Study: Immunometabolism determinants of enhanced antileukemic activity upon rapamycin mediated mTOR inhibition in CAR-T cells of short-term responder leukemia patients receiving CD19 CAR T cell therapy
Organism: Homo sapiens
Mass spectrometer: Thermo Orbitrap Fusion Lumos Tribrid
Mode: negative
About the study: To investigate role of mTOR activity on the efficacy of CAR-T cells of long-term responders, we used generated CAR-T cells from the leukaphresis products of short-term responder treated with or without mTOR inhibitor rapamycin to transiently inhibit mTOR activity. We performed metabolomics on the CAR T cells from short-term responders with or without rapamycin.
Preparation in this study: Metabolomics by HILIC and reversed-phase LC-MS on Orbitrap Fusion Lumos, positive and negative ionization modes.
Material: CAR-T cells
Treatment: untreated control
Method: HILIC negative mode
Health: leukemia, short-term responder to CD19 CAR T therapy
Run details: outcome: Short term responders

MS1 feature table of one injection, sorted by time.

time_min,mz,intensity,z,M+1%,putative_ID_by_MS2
13.37,172.9579,9.1e5,-,-,
13.44,155.0018,7.3e5,-,-,
13.50,201.0255,2.1e6,1,20,
13.51,78.9591,1.2e6,-,-,
13.66,96.9696,2.4e6,-,-,
13.71,89.0246,9.7e5,-,-,C3H5O3-
13.74,155.0018,6.8e5,-,-,
13.84,89.0245,9.8e5,-,-,C3H5O3-
13.90,155.0018,6.5e5,-,-,
13.93,217.0030,3.3e6,1,7,
13.93,96.9696,1.9e6,-,-,
13.93,155.0018,6.4e5,-,-,
14.19,96.9697,1.6e6,-,-,
14.26,232.9755,2.6e6,-,-,
14.26,89.0245,1.0e6,-,-,C3H5O3-
14.27,155.0018,6.2e5,-,-,
14.30,96.9696,1.5e6,-,-,
14.34,96.9697,1.4e6,-,-,
14.42,96.9696,1.5e6,-,-,
14.60,96.9697,1.3e6,-,-,
14.64,96.9696,1.3e6,-,-,
14.85,89.0244,1.3e6,-,-,C3H5O3-
14.90,112.9857,2.4e6,-,-,C2F3O2-
14.94,96.9696,1.2e6,-,-,
14.94,155.0018,6.1e5,-,-,
14.95,283.2642,6.6e5,1,19,C18H35O2-
14.99,119.0350,6.9e5,-,-,
15.00,75.0087,1.2e6,1,3,
15.01,83.0251,1.5e6,-,-,C3H3N2O-
15.02,98.0249,1.8e6,1,5,C4H4NO2-
15.03,75.0087,1.3e6,1,2,
15.14,98.0248,2.4e6,-,-,C4H4NO2-
15.15,83.0251,2.2e6,-,-,C3H3N2O-
15.18,83.0251,2.3e6,-,-,C3H3N2O-
15.23,96.9697,1.4e6,-,-,
15.26,191.0198,8.0e5,1,6,Citric acid; C6H8O7 [M-H]-
15.28,95.0251,8.6e5,1,4,C4H3N2O-
15.28,92.0254,8.3e5,1,4,
15.28,122.0359,7.6e5,1,6,
15.28,107.0251,7.0e5,1,6,C5H3N2O-
15.28,97.0407,6.9e5,1,4,
15.28,82.0299,6.4e5,1,4,C4H4NO-
15.29,106.0411,7.8e6,1,6,
15.29,83.0250,4.6e6,1,3,C3H3N2O-
15.29,109.0407,2.7e6,1,5,C5H5N2O-
15.29,91.0302,1.4e6,1,5,C5H3N2-
15.29,136.0516,6.5e5,1,6,C6H6N3O-
15.29,148.0516,6.4e5,1,8,C7H6N3O-
15.29,134.0360,6.0e5,1,6,C6H4N3O-
15.29,124.0516,5.4e5,1,5,
15.29,130.0411,5.3e5,1,5,C7H4N3-
15.30,96.9696,1.7e6,-,-,
15.31,78.9591,8.2e5,-,-,
15.33,83.0251,4.4e6,-,-,C3H3N2O-
